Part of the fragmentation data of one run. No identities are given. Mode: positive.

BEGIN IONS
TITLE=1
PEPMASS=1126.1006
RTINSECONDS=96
205.0955 100
188.0694 39
921.9877 16
206.1023 14
146.0602 12
242.1263 8
923.0314 8
205.0583 7
190.0715 7
118.0613 7
397.0769 6
154.8191 6
189.0758 6
119.9664 6
944.0198 5
374.9436 5
235.1103 4
977.0326 4
206.2441 4
317.1089 4
927.0936 3
188.1363 3
END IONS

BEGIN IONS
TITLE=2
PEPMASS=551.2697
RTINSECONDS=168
286.1403 100
440.2144 82
383.1966 63
116.0729 55
521.2537 37
384.1958 35
325.1562 33
282.1201 33
171.0778 30
393.2018 29
110.0721 25
396.2296 24
317.6790 23
199.1888 23
127.0870 22
187.1152 22
286.1045 21
485.2210 21
467.2417 20
543.2601 20
268.1706 20
335.1676 20
465.7340 19
117.0754 19
365.2309 19
551.2721 19
175.0717 19
438.2189 19
END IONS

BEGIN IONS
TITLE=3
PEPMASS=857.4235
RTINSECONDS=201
441.2330 100
326.1699 29
442.2363 26
263.1028 16
554.3151 16
412.1866 13
802.7796 13
724.3429 13
203.0934 12
199.0965 12
623.0098 11
258.9312 11
304.1169 11
742.3591 11
215.1477 11
611.2789 11
84.0310 10
390.1915 10
560.9663 10
624.9562 10
655.3661 10
185.0979 10
327.1678 10
643.3362 10
743.3759 10
399.1703 10
630.2745 10
204.0912 10
END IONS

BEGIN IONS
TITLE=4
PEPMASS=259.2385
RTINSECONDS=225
162.0564 100
162.0064 97
180.1473 68
161.0338 63
125.0973 60
193.1178 60
196.0816 59
159.0121 58
179.1110 56
181.0555 55
121.0619 54
237.0437 54
112.1094 53
144.0492 53
228.0955 51
205.1324 50
159.0679 50
257.2036 50
180.0646 48
214.0848 48
140.1423 47
143.9944 46
160.9480 46
169.0439 46
179.1429 46
133.0478 45
123.1133 43
153.0902 43
END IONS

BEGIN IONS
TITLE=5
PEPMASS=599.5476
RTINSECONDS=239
599.5474 100
460.4084 19
120.0753 17
382.2108 14
487.4190 14
281.0580 13
437.1877 13
324.1707 12
129.0634 12
435.5185 11
334.1200 11
448.7719 11
200.0145 10
187.1071 10
348.2883 10
453.1065 10
558.0040 10
175.1191 10
358.9297 10
386.8140 10
132.1116 9
214.0469 9
198.1355 9
581.0381 9
322.9585 9
231.1180 9
504.2629 9
519.2133 8
END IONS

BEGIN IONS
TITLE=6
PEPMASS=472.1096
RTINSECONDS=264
247.0479 100
248.0513 29
164.9214 13
335.0910 12
141.1463 12
353.9537 12
123.1177 11
247.1281 11
265.0535 11
331.2141 11
239.0556 11
390.2504 10
200.8899 10
249.1491 10
110.9590 10
314.9043 9
251.1311 9
236.1082 9
251.2738 9
305.9250 9
352.9970 9
186.0944 9
276.9213 9
301.0977 8
261.1076 8
125.0863 8
231.1015 8
349.2128 8
END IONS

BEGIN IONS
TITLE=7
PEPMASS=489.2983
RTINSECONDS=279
489.3014 100
261.1655 58
470.2846 57
196.0761 54
164.0878 46
414.2741 44
119.0843 43
199.0993 43
259.0816 39
307.1815 37
354.9448 37
399.2390 37
105.9703 37
121.0773 36
377.1604 36
387.2367 36
300.9357 35
337.9791 35
150.0753 35
173.0474 35
370.1980 34
413.2701 34
486.2774 34
397.1644 33
410.1916 33
183.0752 32
470.2332 32
269.1732 30
END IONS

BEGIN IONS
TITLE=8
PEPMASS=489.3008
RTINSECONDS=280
489.3038 100
470.2837 55
335.2222 30
295.2048 24
329.0854 23
368.2387 23
136.0591 22
96.0758 22
205.0842 21
366.4443 21
186.0620 20
290.9681 19
412.2918 19
287.0146 19
362.0853 19
369.1891 19
413.3055 17
427.1758 17
366.8896 17
124.9930 17
305.1192 16
334.1858 16
413.2634 16
298.8635 16
411.2754 16
259.2001 15
318.8888 15
352.8927 15
END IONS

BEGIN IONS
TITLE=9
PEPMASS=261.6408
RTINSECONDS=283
159.0671 100
162.0546 54
143.9975 23
163.0572 20
158.0625 19
172.0762 19
162.0062 17
200.1067 14
180.0168 14
161.1324 13
145.0555 13
181.1039 13
249.0889 13
253.1365 13
116.0519 13
163.0292 13
186.0904 12
177.9956 12
222.0630 12
230.7392 12
145.9907 10
227.1212 10
115.0754 10
144.0398 10
175.0658 10
210.1133 10
215.1246 10
149.0156 10
END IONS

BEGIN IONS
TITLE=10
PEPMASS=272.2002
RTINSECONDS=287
159.0685 100
272.2001 64
184.0759 35
270.1842 27
172.0769 26
185.0799 19
97.9912 16
158.0628 15
160.0725 13
186.0900 11
130.0657 10
159.1149 9
214.2273 9
159.0121 9
187.0936 9
96.0465 9
199.0994 9
212.1117 8
217.1436 8
214.1197 8
117.0066 8
140.0809 8
196.0123 8
95.0846 7
188.0682 7
193.0732 7
108.0883 7
148.0802 7
END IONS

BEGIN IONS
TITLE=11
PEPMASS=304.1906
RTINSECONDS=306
286.1830 100
159.0680 73
184.0783 53
198.0902 44
158.0587 41
162.0540 33
176.0718 32
244.1716 25
186.0603 21
212.1049 19
287.1867 19
185.0830 18
177.0845 16
190.0993 14
176.1072 14
161.0592 13
160.0755 13
188.0660 13
172.0772 12
196.0707 12
240.1363 12
130.0638 11
154.0955 11
160.1071 11
244.0358 11
159.0124 11
146.0564 11
170.0587 11
END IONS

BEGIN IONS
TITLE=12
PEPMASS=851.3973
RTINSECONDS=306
437.1932 100
438.2007 49
808.0003 19
438.2697 13
398.2152 13
439.2075 12
808.9969 12
611.2139 11
135.0802 10
377.2225 10
607.1321 10
316.1121 10
694.2078 10
362.7931 10
745.3851 10
143.0824 9
245.1767 9
663.5186 9
780.8994 9
643.9622 9
293.1729 9
808.4279 9
185.0359 9
297.2919 9
418.1814 9
719.1157 9
555.2192 8
300.8946 8
END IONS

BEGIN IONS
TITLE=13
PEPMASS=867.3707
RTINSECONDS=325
453.1672 100
454.1751 28
455.1626 20
189.0210 13
339.3361 12
202.0778 12
455.2804 12
562.1911 12
456.6726 10
251.1572 10
339.1201 10
389.9128 10
469.8625 10
330.9305 9
628.0011 9
463.1949 8
587.0913 8
437.1921 8
567.0276 8
675.1245 8
385.9898 8
409.0851 8
526.7690 8
233.1002 8
743.2097 8
320.1820 7
215.1565 7
753.2686 7
END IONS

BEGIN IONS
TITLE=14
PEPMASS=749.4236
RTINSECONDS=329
437.1977 100
438.1978 36
337.2412 21
338.2570 17
361.2272 17
296.1550 15
335.2173 15
444.3284 15
129.0533 14
288.1910 14
342.9784 13
431.9837 13
432.3060 13
334.3255 12
440.1525 12
481.1496 12
345.2018 11
383.2262 11
420.1794 11
281.1316 11
335.0584 11
349.9564 11
664.9014 11
282.1390 11
422.8893 11
561.1739 11
605.2379 11
684.3599 11
END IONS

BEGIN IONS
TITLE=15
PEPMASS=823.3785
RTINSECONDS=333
437.1932 100
438.1964 32
409.1731 15
409.2097 9
388.1876 8
348.6892 7
184.0770 7
93.1102 7
553.0007 7
645.0212 7
720.9818 7
322.1519 6
435.2159 6
384.1565 6
341.2024 6
562.0873 6
271.2021 6
453.1650 6
495.0436 6
295.2216 5
391.7518 5
375.2249 5
423.0321 5
251.1922 5
416.2199 5
215.1273 5
463.2034 5
377.7744 5
END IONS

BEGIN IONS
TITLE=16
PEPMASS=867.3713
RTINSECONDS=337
453.1678 100
454.1710 40
455.1690 17
437.1983 4
454.2278 2
END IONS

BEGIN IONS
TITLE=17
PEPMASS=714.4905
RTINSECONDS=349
282.2784 100
437.1925 29
300.2897 20
438.1957 15
283.2823 10
284.2821 10
298.2137 10
299.3401 9
302.3051 7
197.1883 7
300.1945 6
301.2953 6
317.1801 6
437.2401 6
163.0277 5
228.1437 5
296.1994 5
211.2032 5
119.0843 5
301.3497 5
247.2475 5
252.2676 4
300.3449 4
491.1992 4
415.2101 4
300.1087 4
665.1627 4
457.1954 4
END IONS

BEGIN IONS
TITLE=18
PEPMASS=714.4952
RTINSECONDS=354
282.2786 100
300.2902 26
437.1976 14
283.2806 11
284.2873 6
252.2679 5
119.0859 4
228.1137 3
301.2912 3
480.9053 3
265.2544 3
577.5510 3
211.2035 3
299.3723 3
267.1923 3
361.2196 3
503.3265 3
395.2732 3
242.1606 2
279.1952 2
440.2024 2
345.1759 2
227.2799 2
184.0748 2
276.1149 2
286.1766 2
394.2267 2
655.2952 2
END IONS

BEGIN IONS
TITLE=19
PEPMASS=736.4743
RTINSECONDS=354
437.1928 100
438.1954 26
184.0742 20
439.2002 11
322.2630 5
421.2345 5
321.2394 4
300.2947 4
303.1234 4
325.3244 4
123.1354 4
298.9666 4
323.2136 4
278.7868 4
453.1854 4
285.9715 4
113.0839 3
459.2037 3
696.4297 3
270.1819 3
306.0469 3
175.1193 3
310.9241 3
416.2202 3
184.1014 3
437.3087 3
437.3794 3
677.1354 3
END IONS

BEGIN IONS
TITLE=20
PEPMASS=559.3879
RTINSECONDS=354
288.1959 100
272.2005 85
270.1840 79
289.1996 20
271.1837 19
273.2038 16
104.1144 12
282.2812 12
339.2667 12
111.1183 11
292.1560 11
297.0690 10
217.0794 10
457.1742 10
242.2812 10
290.1989 10
312.2925 10
338.2314 10
391.3115 10
293.1728 9
272.2377 9
291.1546 9
316.2851 9
355.2078 9
337.2085 9
272.1557 8
471.1562 8
140.0669 8
END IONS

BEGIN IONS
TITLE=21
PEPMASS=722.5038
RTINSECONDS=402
291.2316 100
133.0857 94
184.0736 63
131.0688 38
134.0883 28
706.4734 27
666.4812 24
165.0884 24
221.1340 22
273.2247 21
336.2588 20
335.2506 20
175.0987 18
235.1216 18
667.5221 18
163.1036 18
209.1161 18
279.1562 18
121.0706 17
297.0754 17
543.4852 17
336.2961 17
442.3355 17
103.0401 16
173.0811 16
147.0780 16
212.1318 16
577.5072 16
END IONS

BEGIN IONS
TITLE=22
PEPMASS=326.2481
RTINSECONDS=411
326.2477 100
172.0760 58
159.0663 40
184.0765 18
160.0736 18
185.0796 17
173.0822 16
324.2343 14
310.3422 14
95.0841 13
224.1023 11
172.1202 10
119.0850 9
198.0898 9
160.0474 8
133.0890 8
214.1353 8
115.0880 8
271.1921 7
147.1214 7
213.1173 7
199.1005 7
121.0618 7
200.1112 7
196.0782 6
186.0868 6
225.1122 6
158.0571 6
END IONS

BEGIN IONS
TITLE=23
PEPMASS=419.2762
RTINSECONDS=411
419.2773 100
339.2187 22
147.0515 16
174.0606 15
205.0440 15
110.1084 15
105.0718 15
243.1759 14
293.1448 13
417.2554 13
155.0343 13
376.3498 13
155.0081 12
184.0769 12
198.9729 12
185.0778 11
119.0885 11
270.1457 11
127.0412 11
133.1031 11
215.0834 11
149.0177 10
294.3137 10
372.2964 10
199.0879 10
299.1519 10
339.2553 9
342.1832 9
END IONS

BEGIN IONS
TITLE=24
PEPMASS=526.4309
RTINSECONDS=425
184.0748 100
133.0853 76
283.1736 21
327.2007 17
135.1424 15
185.0782 13
168.1483 13
195.1270 11
217.1349 11
451.4712 11
311.2730 11
186.0781 11
104.1095 11
346.3030 11
407.2659 11
303.2088 10
324.3391 10
410.1029 10
134.0880 10
157.0880 10
125.0129 10
151.0942 10
302.1403 10
413.3740 10
221.1396 9
330.2546 9
430.1057 9
511.3853 9
END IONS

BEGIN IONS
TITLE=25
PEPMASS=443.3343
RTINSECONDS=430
443.3333 100
130.0997 11
397.3265 11
355.2157 10
321.2176 10
131.0719 10
368.3336 10
150.0484 9
133.0982 9
167.0468 9
189.1109 9
345.2752 9
180.0805 8
406.2273 8
160.9833 8
191.0621 8
275.2037 8
361.7294 8
215.1418 8
331.2123 8
282.3157 7
296.3257 7
216.0962 7
314.9887 7
429.3760 7
261.1267 7
237.0864 7
297.2760 7
END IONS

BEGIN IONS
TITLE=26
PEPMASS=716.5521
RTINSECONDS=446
184.0745 100
577.5229 78
133.0858 70
177.1137 41
578.5245 27
503.3076 18
353.2621 17
339.3031 16
575.5042 15
267.1809 15
326.2750 14
222.1576 13
479.3318 13
239.2351 12
576.5084 12
185.0726 11
237.2274 11
171.7970 11
379.2813 10
241.2488 10
327.1969 10
351.1954 10
462.2925 10
339.1420 10
365.1324 10
123.1155 9
177.1637 9
283.1676 9
END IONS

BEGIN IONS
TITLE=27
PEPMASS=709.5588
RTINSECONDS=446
353.2651 100
379.2826 92
184.0719 60
354.2700 20
380.2838 18
377.2652 15
185.0771 15
199.1714 9
381.2900 8
186.0805 7
377.3206 7
401.2749 7
119.0907 6
539.7866 6
129.0589 6
130.0907 6
178.1784 6
706.6324 6
192.9572 5
321.2591 5
328.2707 5
146.9817 5
227.2048 5
313.2661 5
337.2010 5
422.3577 5
168.0710 5
383.1714 5
END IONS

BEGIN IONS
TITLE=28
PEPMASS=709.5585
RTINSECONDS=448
379.2823 100
353.2670 49
184.0730 38
354.2682 21
380.2805 20
185.0755 10
186.0798 8
461.2714 6
377.2631 6
355.2748 5
380.3414 4
217.1904 4
170.0403 4
378.2701 4
193.1505 4
537.3139 4
199.1666 4
205.1124 4
435.3401 3
357.1393 3
349.2646 3
395.2491 3
378.3113 3
144.1040 3
367.1938 3
294.1330 3
377.1639 3
239.2368 3
END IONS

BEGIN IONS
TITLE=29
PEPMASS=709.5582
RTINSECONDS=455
379.2824 100
380.2857 22
353.2653 21
184.0735 7
354.2709 6
381.2873 4
END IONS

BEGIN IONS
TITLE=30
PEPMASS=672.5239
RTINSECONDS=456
133.0858 100
177.1100 58
184.0730 48
325.2690 39
117.0900 27
285.2789 26
221.1384 25
319.2246 20
127.1482 19
197.2323 16
329.3033 16
177.1449 16
321.2386 16
460.2874 15
141.1618 14
286.3138 14
343.1898 13
144.1182 13
283.1767 13
309.1908 13
265.2667 12
316.2349 12
163.0299 12
349.2130 12
478.3228 12
154.1247 11
142.1681 11
581.2599 11
END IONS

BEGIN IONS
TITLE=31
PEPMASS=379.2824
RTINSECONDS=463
337.2027 100
355.2172 44
234.1663 43
122.0919 42
256.1715 41
172.0760 35
163.1086 34
179.1507 34
167.1366 34
165.0769 33
173.0839 33
95.0923 33
169.9883 30
257.0949 30
186.0887 29
190.0577 29
165.1101 29
184.1307 28
322.2728 28
242.1478 28
130.9989 27
112.1092 27
319.1509 26
87.8636 26
315.1861 26
123.1109 25
97.1012 24
199.1438 24
END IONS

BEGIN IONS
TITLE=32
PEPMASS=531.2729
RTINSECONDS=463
119.0867 100
120.0872 31
263.1255 15
188.0734 15
113.0604 14
124.0412 14
103.0420 13
133.0637 13
272.2098 13
301.2249 12
247.1283 12
347.2575 12
134.0652 12
383.2059 12
334.3050 11
129.0858 11
306.1819 11
317.2043 11
441.3033 11
223.0470 10
261.1875 10
379.2821 10
199.1831 9
529.3765 9
263.1895 9
489.3014 9
259.9939 9
294.3203 9
END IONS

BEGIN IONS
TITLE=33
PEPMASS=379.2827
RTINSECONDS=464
172.0753 100
159.0683 45
282.1827 37
228.1369 34
214.1249 29
186.0911 26
339.2334 26
349.0566 25
243.1605 24
106.0746 23
173.0836 22
353.2246 21
175.1411 20
270.1873 20
283.7536 20
284.1953 20
298.2222 20
135.1192 19
331.1870 19
237.1477 19
113.8503 19
145.1008 19
335.0981 19
358.2371 18
171.7944 18
198.0907 18
105.0677 17
219.2135 17
END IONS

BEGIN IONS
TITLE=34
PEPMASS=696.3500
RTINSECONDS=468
581.2461 100
637.2991 86
659.2838 47
343.1987 25
337.2043 25
638.3074 22
165.1133 20
184.0743 18
582.2432 17
246.0983 15
185.0787 14
361.1926 14
659.3637 14
235.1346 13
639.3405 12
394.0958 12
166.1078 11
325.2163 11
340.3838 11
350.3054 11
360.2978 11
393.0823 11
436.2155 11
559.4131 11
215.1038 11
337.2664 11
365.1587 11
441.2825 11
END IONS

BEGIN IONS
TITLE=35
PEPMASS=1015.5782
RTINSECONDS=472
659.2883 100
660.2907 43
379.2845 31
661.2929 21
677.2948 13
381.2916 11
554.2610 11
376.3224 11
782.5623 10
909.9475 10
662.2922 10
140.0712 9
375.2219 8
377.2983 8
168.0655 8
374.2952 8
374.2429 8
570.2354 8
377.1943 8
717.2704 8
339.2914 8
378.3336 8
630.4230 8
820.0073 8
379.2418 7
377.2661 7
734.1321 7
379.3476 7
END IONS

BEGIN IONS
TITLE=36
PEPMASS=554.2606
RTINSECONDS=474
554.2606 100
111.1182 31
419.1834 28
302.2128 17
119.0861 16
155.0183 16
508.9205 15
287.3142 15
264.2648 14
133.0860 14
121.1019 13
488.8317 13
215.0953 13
429.2486 13
421.2025 12
265.1250 12
283.2585 12
352.2393 12
509.3870 12
552.0522 12
146.0290 12
420.1811 12
339.2116 11
356.2386 11
410.3782 11
511.4123 11
95.0885 11
404.2788 11
END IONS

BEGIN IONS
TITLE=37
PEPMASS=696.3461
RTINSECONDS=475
581.2416 100
637.3049 79
659.2844 61
638.3046 48
582.2417 37
184.0749 31
185.0789 25
379.2841 19
339.2885 17
169.1059 16
554.2554 16
285.2089 15
168.1127 15
553.2526 15
583.2974 15
210.0814 15
495.4639 14
165.0592 14
305.2509 14
133.0593 13
693.5504 13
166.1308 13
508.5081 13
418.2054 12
277.0999 12
395.1430 12
116.0689 12
413.3780 12
END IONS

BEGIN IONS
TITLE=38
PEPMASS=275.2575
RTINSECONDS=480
175.0599 100
107.0841 13
189.0861 13
63.9465 12
121.0989 12
174.0526 12
258.1956 12
147.0900 11
176.0671 11
230.1261 11
191.1142 10
160.0388 10
148.0688 10
190.0906 10
218.1052 9
145.0647 9
216.1048 9
149.0856 9
161.0689 9
202.0844 9
191.0565 8
134.9897 7
124.0899 5
END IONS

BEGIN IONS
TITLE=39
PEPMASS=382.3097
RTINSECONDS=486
382.3129 100
270.2835 10
340.8947 9
165.1259 9
250.0217 9
109.1014 7
201.1580 7
159.0668 7
172.0763 7
127.1132 7
151.1097 7
338.2390 7
357.2228 7
161.0947 6
199.1108 6
261.2365 6
55.0584 6
135.1200 6
257.2264 6
349.2283 6
359.2620 6
137.1302 6
252.1130 6
134.1025 6
192.0227 5
324.1678 5
173.0816 5
331.2094 5
END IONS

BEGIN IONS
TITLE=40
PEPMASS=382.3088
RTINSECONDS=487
382.3111 100
172.0754 18
138.0930 8
265.2707 8
243.2940 7
339.2153 7
241.1130 7
239.1263 7
325.2884 6
166.0337 6
189.0072 6
184.0744 6
202.1286 6
205.2150 6
203.1870 6
161.1297 6
168.1200 6
189.1247 6
261.2650 6
311.1659 6
133.1029 6
339.2812 6
160.0736 6
207.2074 6
287.2772 6
341.2576 6
180.0033 5
340.2119 5
END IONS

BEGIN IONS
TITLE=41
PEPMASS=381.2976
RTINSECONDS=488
264.2701 100
339.2188 86
116.0582 83
188.1118 78
95.0894 76
135.1146 70
342.2385 68
186.0889 67
91.0559 64
121.1034 64
264.3293 63
100.0767 62
111.0763 61
315.3064 60
98.1146 58
159.0647 58
283.2851 57
170.0377 55
172.0806 55
354.1705 55
373.6670 55
152.9869 53
173.1323 53
271.8473 50
331.2196 50
277.0138 49
269.8714 47
271.1890 47
END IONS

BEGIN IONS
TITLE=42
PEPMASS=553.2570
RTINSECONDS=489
553.2544 100
355.0721 27
419.1801 26
285.0090 26
356.0690 23
223.0848 17
184.0706 15
223.0619 14
265.2544 14
152.0835 13
281.0457 13
299.0593 13
359.0298 13
418.7257 12
268.9839 12
550.6161 11
370.3698 11
282.2055 11
214.0935 10
212.1027 10
142.0292 9
282.2823 9
531.9825 9
371.1047 9
398.3178 9
246.7350 8
139.1578 8
268.2672 8
END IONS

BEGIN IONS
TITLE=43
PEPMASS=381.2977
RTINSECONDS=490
264.2688 100
357.2335 79
160.0768 75
169.0879 68
172.0900 68
298.2243 66
297.1580 61
158.1886 59
252.2753 58
135.0847 57
209.0455 57
161.0389 54
131.0014 53
214.2100 53
97.0661 52
172.0736 51
133.0753 50
200.9829 50
284.2061 50
358.2637 50
105.0708 50
109.0992 49
343.2132 49
121.0991 48
214.2494 48
155.0840 47
173.1336 45
190.1594 45
END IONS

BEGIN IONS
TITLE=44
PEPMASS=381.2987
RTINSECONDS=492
159.0747 100
109.0992 90
179.1483 81
161.0893 66
106.0665 61
350.1533 59
96.0816 57
52.0088 56
105.0698 56
159.0222 56
153.0780 54
243.1668 54
219.1783 52
172.1177 51
122.0942 50
163.1495 50
238.2112 50
240.1325 50
331.2089 49
116.0197 48
185.1357 48
255.2183 48
217.1877 47
347.9066 47
298.3035 46
107.0863 45
140.9882 45
324.2424 45
END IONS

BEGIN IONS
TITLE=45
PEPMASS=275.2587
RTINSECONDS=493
175.0628 100
188.0706 34
202.0821 33
189.0822 22
119.0842 21
103.0759 21
176.0664 20
146.0585 18
178.0485 13
94.0736 13
117.0927 13
135.1135 12
105.0718 12
193.0981 12
149.1344 11
111.0491 11
179.0897 11
187.1507 10
188.0928 10
256.1305 10
259.1488 10
97.0974 10
148.0875 10
157.1154 10
177.0605 10
216.1519 9
214.0849 8
169.0904 8
END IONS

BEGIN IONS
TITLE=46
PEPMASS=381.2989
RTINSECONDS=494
109.0986 100
174.0530 95
273.1503 67
95.0615 59
246.0832 56
107.0885 55
159.0649 55
181.1226 54
135.1171 52
290.7512 51
117.1014 50
232.0757 50
269.3071 50
282.2827 49
235.1228 48
276.3330 48
110.1019 47
308.2346 47
241.1595 46
109.0598 45
256.1434 44
263.2352 44
313.2101 44
186.0918 44
256.1689 44
351.1808 44
295.1945 42
97.0642 41
END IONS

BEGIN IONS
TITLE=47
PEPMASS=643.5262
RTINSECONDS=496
284.2956 100
643.5300 59
286.3094 58
285.2930 24
271.2285 19
287.3192 17
287.1593 16
342.3050 15
176.1308 14
382.2994 14
155.1731 13
582.3571 13
307.1467 13
641.5329 13
325.1774 13
323.3233 12
263.2517 12
169.1060 12
121.0642 12
124.0746 12
327.2597 12
338.2825 12
341.3679 12
368.3798 12
495.2429 12
285.0714 12
375.3252 12
264.2640 11
END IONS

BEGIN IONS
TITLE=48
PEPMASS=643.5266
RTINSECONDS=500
643.5272 100
284.2946 71
286.3130 42
285.2949 25
287.3182 19
363.2910 17
341.3096 15
359.2818 13
155.0128 13
264.2660 13
339.2296 12
476.8593 12
109.0679 12
272.2275 12
283.1524 11
545.5002 11
121.0290 11
359.2264 11
462.2879 11
380.2662 11
277.1195 10
361.2985 10
516.0614 10
242.0891 10
287.0739 10
289.1024 10
337.2628 10
372.9294 10
END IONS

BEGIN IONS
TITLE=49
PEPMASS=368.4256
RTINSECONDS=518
368.4250 100
184.0764 12
334.4144 8
174.0528 8
308.8453 7
324.3210 7
269.1926 7
121.1122 6
109.1012 6
165.1614 6
186.1350 6
124.1121 6
279.2381 6
311.3025 6
356.0059 6
147.1167 6
233.0970 6
130.1292 5
209.1460 5
116.0710 5
282.1254 5
280.2089 5
291.8161 5
326.1349 5
295.1874 5
100.0715 4
186.0889 4
229.1986 4
END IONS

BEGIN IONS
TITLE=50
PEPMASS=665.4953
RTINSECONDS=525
665.4929 100
184.0720 15
353.2314 13
230.1444 12
663.4901 11
509.4270 11
137.0973 10
639.7159 10
196.1037 10
267.1125 10
133.9825 10
147.0780 10
347.3281 10
353.2694 10
258.2757 9
177.1160 8
321.2283 8
328.2201 8
193.1062 8
269.1697 8
271.0612 8
286.3209 8
272.2341 8
121.1012 8
380.2856 8
460.3326 8
576.8817 8
380.8673 8
END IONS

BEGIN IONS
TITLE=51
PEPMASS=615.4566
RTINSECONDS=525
329.2411 100
330.2462 19
133.0805 15
260.1715 14
146.0601 14
166.0873 13
168.0734 11
613.4755 11
204.0831 11
329.2973 11
165.0923 10
315.2321 10
286.3175 10
373.2892 10
598.5804 10
336.2270 10
272.2997 10
184.0715 10
199.0683 10
199.1328 10
257.1907 10
306.2795 10
455.3267 10
296.2812 9
332.4071 9
379.2823 9
177.1107 9
331.2435 9
END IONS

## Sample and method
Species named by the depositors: Pseudomonas aeruginosa group
MS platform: maXis
Sample: health: cystic fibrosis; material: sputum culture in artificial CF medium; setting: pH 8
Title: WinCF pH Experiments
